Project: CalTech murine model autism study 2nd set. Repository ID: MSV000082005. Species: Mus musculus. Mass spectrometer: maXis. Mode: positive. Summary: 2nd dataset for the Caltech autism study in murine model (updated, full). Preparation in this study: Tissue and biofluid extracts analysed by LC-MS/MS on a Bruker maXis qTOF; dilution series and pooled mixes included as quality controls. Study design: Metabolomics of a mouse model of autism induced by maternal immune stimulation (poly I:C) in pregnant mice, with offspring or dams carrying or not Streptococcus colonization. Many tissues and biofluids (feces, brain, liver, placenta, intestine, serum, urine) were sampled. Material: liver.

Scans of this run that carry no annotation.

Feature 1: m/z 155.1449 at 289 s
over 40% | 155.1426
up to 10% | 99.0178, 100.0359, 110.0752, 137.1286, 144.0369

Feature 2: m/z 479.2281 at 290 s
over 40% | 86.0952, 303.1935
10 to 40% | 133.0554, 141.0233, 159.0321, 159.0893, 162.0238, 173.1299, 184.0723, 187.0716, 223.1506, 230.0381, 243.1391, 249.1184, 258.8141, 267.1835, 299.0897, 304.2025, 428.2570, 460.9602, 462.2699, 476.3778

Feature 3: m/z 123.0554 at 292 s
over 40% | 123.0559
up to 10% | 80.0472, 100.9985

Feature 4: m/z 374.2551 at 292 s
over 40% | 374.2531
10 to 40% | 79.0538, 111.1176, 128.1158, 130.0417, 131.0894, 149.1358, 150.0647, 171.8568, 181.0464, 185.1339, 209.0813, 313.0567, 372.1893, 372.2422
up to 10% | 111.0444, 113.0594, 197.0093, 234.0836, 259.0888, 308.0848, 356.1894

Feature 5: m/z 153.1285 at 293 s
over 40% | 153.1300
10 to 40% | 95.0854, 113.9624, 149.0139

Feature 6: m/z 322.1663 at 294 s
over 40% | 151.0769, 247.1291, 322.1685
10 to 40% | 76.0373, 114.0457, 119.0854, 136.0776, 152.0677, 172.0975, 177.1535, 184.1072, 185.0875, 188.0826, 191.1068, 205.0073, 211.0948, 218.0819, 293.1886, 308.0381, 308.0904, 312.7015, 320.1594

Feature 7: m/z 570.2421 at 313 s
over 40% | 570.2418
10 to 40% | 184.0742, 552.2300
up to 10% | 167.1630, 171.1148, 181.9815, 199.9858, 211.9798, 268.1819, 363.2952, 462.2779, 469.2101, 480.2583, 496.2854, 528.4933, 536.3023, 544.7480, 553.2476, 563.9523, 564.1122, 564.6477, 568.2215

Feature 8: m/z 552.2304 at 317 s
over 40% | 552.2314
10 to 40% | 534.2170
up to 10% | 130.8621, 199.1022, 247.0054, 354.0865, 376.8193, 400.1399, 401.1704, 425.1856, 447.1779, 452.1897, 462.1741, 486.1915, 496.2669, 506.2305, 508.2459, 516.2718, 517.2234, 518.1961, 524.2453, 535.2207

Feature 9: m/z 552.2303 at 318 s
over 40% | 552.2331
10 to 40% | 534.2198
up to 10% | 182.0654, 184.0717, 289.0540, 308.0981, 357.1609, 445.2150, 486.2060, 488.2193, 496.2807, 506.2318, 509.0031, 516.2047, 518.2496, 518.2788, 524.2265, 525.2482, 528.5008, 535.2242, 537.2335, 543.9305

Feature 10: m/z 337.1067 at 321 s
over 40% | 337.1054
10 to 40% | 197.1296, 204.0708, 241.0860, 335.2177
up to 10% | 99.0856, 120.0785, 139.0680, 182.1162, 189.1611, 194.1231, 199.1115, 205.1240, 224.0978, 229.0785, 229.1045, 245.0054, 277.1582, 310.1183, 314.1180, 318.1828, 328.1171

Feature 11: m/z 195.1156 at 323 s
over 40% | 195.1154
10 to 40% | 193.0190
up to 10% | 84.0797, 110.9423, 136.0476, 149.1007, 153.0005, 161.1408, 163.0701, 173.0537, 178.1168

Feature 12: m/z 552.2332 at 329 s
over 40% | 552.2308
10 to 40% | 500.2146, 516.3120, 518.2326, 519.2288, 534.2222, 536.2477
up to 10% | 86.0945, 115.0683, 173.1318, 179.0516, 201.0556, 217.1416, 303.0610, 323.1483, 337.1512, 483.2139, 501.2173, 511.3090, 516.2007, 526.9979, 537.2424

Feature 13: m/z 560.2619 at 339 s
over 40% | 558.3447, 560.2640
10 to 40% | 184.0578, 398.2372, 513.3423, 524.2439, 540.3357, 558.2558
up to 10% | 199.1512, 242.0109, 267.1793, 328.7780, 337.2565, 341.2544, 429.2945, 504.2119, 506.2241, 539.2423, 540.2512, 542.2716, 554.2410, 557.2539

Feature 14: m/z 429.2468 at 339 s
over 40% | 429.2487
10 to 40% | 208.2117, 234.2186, 337.2015, 427.2646
up to 10% | 107.0937, 110.0719, 131.0837, 164.0627, 186.1297, 211.1482, 225.1624, 247.0891, 261.2040, 311.2308, 325.4006, 339.1990, 356.1696, 360.8073, 368.6780, 380.6614, 412.3557

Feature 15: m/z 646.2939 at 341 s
over 40% | 554.2467
10 to 40% | 536.2290, 555.2482, 556.2445
up to 10% | 120.0814, 129.0655, 145.0621, 147.0567, 156.1077, 167.1178, 185.1656, 281.1671, 299.1388, 308.0901, 350.2164, 500.2070, 518.2678, 536.1785, 572.2649, 626.3198, 644.0101, 644.3474

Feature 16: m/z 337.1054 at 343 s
over 40% | 337.1066
10 to 40% | 151.1135, 269.0280, 335.2218
up to 10% | 121.0670, 121.1009, 157.1005, 167.1462, 175.1124, 201.1662, 211.1124, 226.0825, 231.0800, 231.1425, 237.1344, 239.1508, 252.9140, 270.0605, 275.1113, 315.1737, 317.2343, 335.1644

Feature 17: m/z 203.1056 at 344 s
over 40% | 203.1050
up to 10% | 112.0303, 126.0493, 133.1030, 145.0939, 149.0543, 157.0841, 162.0078, 184.0741, 184.2051

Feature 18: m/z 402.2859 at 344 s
over 40% | 402.2868
up to 10% | 80.9452, 119.0847, 135.1154, 144.1037, 155.1451, 163.1458, 175.1208, 177.0295, 187.1229, 197.1265, 199.1791, 212.0712, 220.1441, 327.0566, 329.0533, 330.6853, 337.2631, 343.2167, 366.1743, 385.2129, 400.2836

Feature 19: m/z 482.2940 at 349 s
over 40% | 464.2829
10 to 40% | 465.2872, 466.2822
up to 10% | 121.1059, 126.0228, 149.1312, 201.1170, 243.1741, 285.1937, 300.1442, 302.1471, 311.2678, 325.2547, 337.2513, 339.2600, 340.1266, 340.2649, 444.3230, 450.0232, 450.2777, 479.7182, 482.2873

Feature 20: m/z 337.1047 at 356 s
over 40% | 337.1069
10 to 40% | 119.0861, 139.1123, 145.1041, 149.0130, 157.1001, 162.0650, 166.1368, 169.0172, 198.1395, 205.1591, 219.1400, 246.9890, 255.2060, 285.9572, 290.1026, 320.1956, 335.1815, 335.2230, 335.3205
up to 10% | 163.1133, 177.0433

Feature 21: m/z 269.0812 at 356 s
over 40% | 269.0813
10 to 40% | 131.0076, 137.0506, 142.0109, 170.1373, 225.0497, 227.0604, 253.0488, 257.1255
up to 10% | 97.1011, 158.9805, 167.1393, 175.0331, 181.0649, 188.1374, 198.0682, 200.0528, 203.9932, 224.9946, 226.0497, 231.1633, 251.1301

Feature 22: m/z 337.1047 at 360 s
over 40% | 337.1082
10 to 40% | 189.1053, 217.1106, 303.2336, 335.2145
up to 10% | 111.0485, 134.1091, 139.1075, 141.1273, 143.0847, 163.0805, 171.1220, 229.1648, 276.1987, 281.1884, 289.2253, 295.3020, 301.0816, 305.1426, 317.1792, 319.2276, 319.2888

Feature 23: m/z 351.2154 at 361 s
over 40% | 351.2117
10 to 40% | 85.0292, 143.0868, 157.1035, 187.1432, 187.9595, 207.0289, 207.1477, 213.1183, 223.0665, 237.9960, 308.0963, 315.1693, 349.1988
up to 10% | 121.0657, 161.0899, 163.1092, 179.1094, 207.0068, 241.1926, 270.0471, 282.0893

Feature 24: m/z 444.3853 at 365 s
over 40% | 444.3877
10 to 40% | 285.2062, 337.2019, 442.3726
up to 10% | 116.8788, 132.1030, 137.0836, 140.0633, 147.1014, 173.1116, 192.0710, 201.1632, 233.1812, 253.1931, 273.0354, 331.0432, 349.1940, 350.0944, 371.0533, 387.4574, 393.0838, 431.0740

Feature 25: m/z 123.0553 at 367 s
over 40% | 123.0548
up to 10% | 80.0495, 88.0220

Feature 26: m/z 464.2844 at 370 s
over 40% | 464.2887
10 to 40% | 126.0203, 133.0983, 135.1155, 157.1016, 171.1110, 197.1328, 211.1531, 215.1821, 264.1220, 269.1893, 281.2335, 315.9269, 346.1848, 411.3010, 462.3939
up to 10% | 147.1176, 149.1284, 161.1334, 169.1016, 217.1995, 243.2005

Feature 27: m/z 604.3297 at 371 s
over 40% | 602.3110, 604.3265
10 to 40% | 110.0731, 129.1005, 177.0306, 184.0746, 191.0834, 279.2357, 295.2266, 297.2436, 309.1892, 354.2443, 381.2549, 457.2716, 473.2703, 475.2758, 528.2875, 545.2830, 560.4743, 583.3212, 586.3143, 587.3138

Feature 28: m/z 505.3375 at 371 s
over 40% | 505.3333
10 to 40% | 467.2864
up to 10% | 81.0674, 147.1151, 149.1238, 152.0118, 155.1115, 203.1431, 233.1614, 248.9969, 298.9695, 307.0196, 315.1597, 341.2715, 389.0024, 404.1658, 415.2136, 429.7503, 442.9488, 462.2083, 466.2794, 471.3230

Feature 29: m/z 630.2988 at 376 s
over 40% | 538.2498
10 to 40% | 502.2344, 520.2384, 539.2541, 556.2625, 630.2901
up to 10% | 87.0506, 96.0628, 120.0808, 131.0853, 200.1526, 271.0960, 458.1407, 500.2267, 518.2150, 519.9870, 521.2473, 537.9319, 540.2534, 557.2756, 558.2745, 628.3320

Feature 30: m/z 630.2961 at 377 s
over 40% | 538.2514
10 to 40% | 502.2383, 520.2415, 539.2505, 556.2629, 557.2625, 628.3263
up to 10% | 86.0946, 121.0858, 161.1280, 173.1336, 503.0067, 503.2317, 520.2914, 521.2538, 538.1795, 540.2585, 541.2466, 544.2874, 600.6824, 608.3262, 618.8230

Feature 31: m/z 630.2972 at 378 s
over 40% | 538.2529, 539.2529
10 to 40% | 86.0953, 502.2313, 520.2490, 540.2560, 556.2593, 557.2653, 628.3461, 630.2981
up to 10% | 128.0304, 130.0624, 171.1262, 173.1327, 234.0758, 308.0898, 363.2031, 384.2356, 542.2517, 558.2612, 585.6332, 628.3197

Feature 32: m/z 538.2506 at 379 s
over 40% | 538.2493
10 to 40% | 104.1052, 148.0033, 328.1541, 355.9297, 419.1649, 441.3338, 445.1861, 490.2412, 502.2407, 520.2401, 522.2880, 535.2983, 536.2485
up to 10% | 119.0840, 120.0925, 147.0825, 235.0592, 240.0315, 303.9010, 410.2358, 414.3155

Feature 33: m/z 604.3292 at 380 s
over 40% | 604.3262
10 to 40% | 109.1001, 110.0675, 123.1190, 143.0891, 179.0460, 184.0754, 279.2339, 308.0887, 457.2820
up to 10% | 76.0196, 153.1263, 170.0324, 232.9666, 285.1357, 372.2568, 477.2889, 525.5796, 529.2917, 556.2005, 591.2795, 592.3423

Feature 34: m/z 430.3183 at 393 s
over 40% | 430.3175
10 to 40% | 287.2184
up to 10% | 85.0289, 109.1000, 135.1201, 157.1254, 181.1601, 199.1011, 201.1598, 213.1073, 215.0199, 260.1028, 267.9363, 295.1152, 325.2348, 369.1930, 381.6918, 387.1673, 412.2774, 416.2209, 428.2256, 428.3150

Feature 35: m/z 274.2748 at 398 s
over 40% | 119.0852, 133.1018, 163.0284, 179.0058, 192.9357, 200.0488, 210.9740, 212.8683, 228.9190, 233.0582, 237.0619, 237.1253, 239.8665, 249.0596, 254.9311, 256.2656
10 to 40% | 119.0335, 199.0060, 207.1759, 258.0844

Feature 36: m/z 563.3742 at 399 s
over 40% | 563.3774
up to 10% | 117.0840, 139.1512, 172.9538, 184.0749, 217.0637, 259.0246, 306.9434, 327.1623, 337.1329, 339.8781, 355.0891, 356.0745, 369.1266, 377.2336, 377.3166, 389.9550, 479.9103, 504.8521, 518.9960, 548.1831, 560.2783

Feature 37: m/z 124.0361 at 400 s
over 40% | 80.0494, 106.0255, 115.9658, 124.0382

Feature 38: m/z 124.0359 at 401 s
over 40% | 124.0389
10 to 40% | 101.9475, 113.9612, 116.0041

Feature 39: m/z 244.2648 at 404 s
over 40% | 244.2668
10 to 40% | 146.0681
up to 10% | 83.0831, 85.1030, 155.0940, 173.0621, 186.9940, 189.0590, 191.0548, 200.9687, 203.0769, 203.1070, 221.0639, 223.0001, 231.0619, 240.9124

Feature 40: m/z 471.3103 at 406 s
over 40% | 471.3090
10 to 40% | 131.0792, 147.1187, 183.1164, 216.1442, 263.1404, 267.2047, 299.1607, 305.2181, 309.6619, 397.3049, 398.3167, 415.3227, 424.6766, 434.1499
up to 10% | 137.0997, 171.1210, 207.0211, 207.1493, 262.9808, 343.1526, 464.1610

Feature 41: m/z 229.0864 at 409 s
over 40% | 229.0867
10 to 40% | 175.0544, 186.9644, 211.0643
up to 10% | 155.0802, 159.0473, 175.0219, 176.0446, 189.0544, 197.0328, 214.0721

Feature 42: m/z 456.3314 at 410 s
over 40% | 456.3335
10 to 40% | 85.0266
up to 10% | 95.0846, 129.0661, 140.0663, 151.0659, 161.1328, 167.1075, 202.1626, 211.1464, 213.1692, 215.1762, 216.1498, 216.9877, 217.1489, 233.1498, 241.1416, 277.1949, 361.2407, 412.2467, 454.2809, 454.3949

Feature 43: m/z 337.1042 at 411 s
over 40% | 337.1035
10 to 40% | 143.0873, 151.0767, 181.0265, 217.0780, 223.1249, 235.1718, 279.9106, 335.2184
up to 10% | 109.0983, 114.1348, 131.0887, 137.0990, 151.0898, 187.0345, 198.1426, 207.1712, 228.9422, 247.1337, 260.0308, 261.2238, 320.1753

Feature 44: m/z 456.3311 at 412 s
over 40% | 456.3321
10 to 40% | 85.0253, 136.0843, 176.0596, 221.0376, 277.2128, 344.8357, 365.6754, 404.8618, 406.1845, 419.2279, 438.1648, 454.1860
up to 10% | 159.1052, 163.1093, 190.1661, 266.9967, 277.1686, 329.1472, 331.2107, 364.0435, 368.1290

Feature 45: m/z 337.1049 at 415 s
over 40% | 335.2216, 337.1031
10 to 40% | 121.0654, 121.1009, 136.0856, 141.0865, 149.0118, 149.0958, 149.1271, 207.1189, 208.1434, 223.1012, 265.0630, 276.9930, 303.2355, 311.1521, 319.1280, 328.1295, 335.1923
up to 10% | 203.1514, 318.2852, 319.2150

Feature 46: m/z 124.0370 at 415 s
over 40% | 78.0284, 80.0547

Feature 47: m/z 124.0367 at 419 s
over 40% | 124.0388
10 to 40% | 80.0487

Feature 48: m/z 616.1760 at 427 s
over 40% | 557.1647, 616.1769
10 to 40% | 498.1518, 499.1571
up to 10% | 167.0260, 185.1330, 349.2621, 355.0833, 380.0129, 413.9836, 483.1281, 497.0979, 497.1468, 521.2968, 555.1603, 556.1697, 558.0272, 558.1655, 601.7275, 602.3138, 614.1339, 614.1792

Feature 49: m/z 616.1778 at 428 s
over 40% | 616.1765
10 to 40% | 498.1473, 499.1567, 557.1628, 558.1603
up to 10% | 86.0947, 131.0497, 226.0007, 227.1016, 285.1373, 388.4745, 462.4410, 468.0966, 486.3241, 496.1487, 497.1478, 510.2836, 529.1555, 555.1705, 582.4969, 603.4724, 614.1802

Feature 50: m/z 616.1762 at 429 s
over 40% | 616.1760
10 to 40% | 498.1542, 557.1616, 558.1662
up to 10% | 81.0708, 133.0999, 246.2564, 307.0186, 363.1519, 477.9896, 483.1258, 496.1509, 497.1498, 498.7811, 499.1524, 500.1542, 555.1816, 556.1855, 557.0429, 559.1599, 559.3552, 614.1861

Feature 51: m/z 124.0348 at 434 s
over 40% | 123.0578
10 to 40% | 123.0943, 124.0413, 124.0600
up to 10% | 122.9338, 123.9228, 123.9731

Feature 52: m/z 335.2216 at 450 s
over 40% | 335.2203
up to 10% | 123.0142, 147.1192, 161.1096, 172.1198, 199.1769, 207.1124, 207.1687, 212.9395, 260.9795, 265.1712, 265.9739, 267.2080, 269.0578, 273.0951, 277.9779, 291.2425, 316.7072, 328.8317, 333.1181, 333.2086, 333.2891

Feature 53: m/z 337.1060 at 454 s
over 40% | 335.2204, 337.1090
10 to 40% | 137.1265, 161.0879, 163.0838, 184.9788, 217.1525, 239.1404, 249.0388, 302.9645
up to 10% | 131.0860, 179.1391, 185.0530, 253.2237, 264.8636, 276.9884, 280.1580, 297.1632, 299.0073, 308.0907, 315.1357, 317.2101

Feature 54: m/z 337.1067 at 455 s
over 40% | 337.1038
10 to 40% | 271.1444, 335.2172
up to 10% | 82.9435, 83.0832, 131.0041, 133.1062, 139.1038, 165.0902, 167.0159, 177.0923, 179.0737, 189.8173, 206.9728, 226.9383, 231.0303, 243.0199, 260.7735, 263.0107, 280.9300, 284.1466, 298.9635

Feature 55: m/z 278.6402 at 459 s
over 40% | 81.0358, 86.0918, 91.0510, 104.1069, 123.1170, 153.0811, 156.9840, 177.0389, 181.1104, 184.0722, 194.0917, 195.1260, 221.1545, 231.1047, 231.1668, 233.1270, 240.1056, 245.0908, 261.1810, 261.2186, 276.0511
10 to 40% | 131.0858

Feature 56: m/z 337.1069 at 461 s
over 40% | 335.2227
10 to 40% | 99.0763, 107.0504, 123.1185, 131.0882, 153.1303, 161.9832, 167.0708, 199.1228, 223.0769, 232.0701, 241.1631, 245.0354, 263.0132, 263.2461, 264.9050, 266.9669, 275.1148, 275.1987, 287.0819, 317.2159, 335.1339

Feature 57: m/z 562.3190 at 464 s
over 40% | 562.3187
10 to 40% | 284.2429, 330.2474, 370.2404, 387.2670, 415.2653, 433.2729
up to 10% | 162.0234, 164.0438, 226.2528, 284.2079, 285.2386, 286.2355, 369.1824, 371.1164, 388.2616, 416.2660, 434.2708, 435.2704, 469.2738, 487.2840, 517.0972

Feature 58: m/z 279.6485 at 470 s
over 40% | 184.0730, 240.1014
10 to 40% | 83.0801, 86.0950, 118.9179, 123.1050, 124.9991, 131.0013, 144.1787, 149.0258, 154.9354, 167.0463, 172.9525, 181.0220, 193.0244, 198.9675, 199.0730, 202.9696, 233.0114, 255.0039, 273.1368, 278.0011

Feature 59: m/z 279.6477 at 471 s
over 40% | 184.0749, 240.1012
10 to 40% | 86.0954, 124.9993, 181.0258, 198.9666, 210.9749, 241.0987
up to 10% | 115.9591, 116.9873, 118.9098, 131.0047, 149.0123, 159.9436, 162.1277, 176.0502, 181.0082, 199.0297, 224.0981, 252.1334, 254.1129, 265.1446

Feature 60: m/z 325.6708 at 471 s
over 40% | 125.0012, 160.9874, 181.0305, 184.0719, 240.1082, 280.1560, 289.1618
10 to 40% | 104.1036, 141.0687, 142.8872, 145.0519, 159.1164, 164.0660, 240.0578, 240.0736, 249.0109, 258.1165, 265.0683, 279.3200, 279.7738, 301.0185, 319.1924

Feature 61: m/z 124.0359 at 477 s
over 40% | 124.0398
10 to 40% | 84.9595, 97.0781, 122.0200

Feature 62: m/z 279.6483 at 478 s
over 40% | 104.1067, 184.0760
10 to 40% | 86.0948, 105.0719, 131.0036, 136.9304, 139.0303, 154.9483, 162.9490, 165.1275, 172.9523, 175.1460, 180.9581, 190.9632, 195.0454, 210.9649, 216.9688, 228.9869, 240.0960, 241.1002, 244.0251, 246.9909

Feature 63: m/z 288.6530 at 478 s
over 40% | 87.0427, 91.0551, 166.0976, 184.0704, 202.0891, 240.1030, 286.9628
10 to 40% | 79.0549, 86.0958, 104.1040, 122.1076, 139.0032, 155.0092, 156.0892, 162.9851, 164.0172, 205.0052, 223.9929, 240.0154, 240.9588, 251.1208, 256.9883
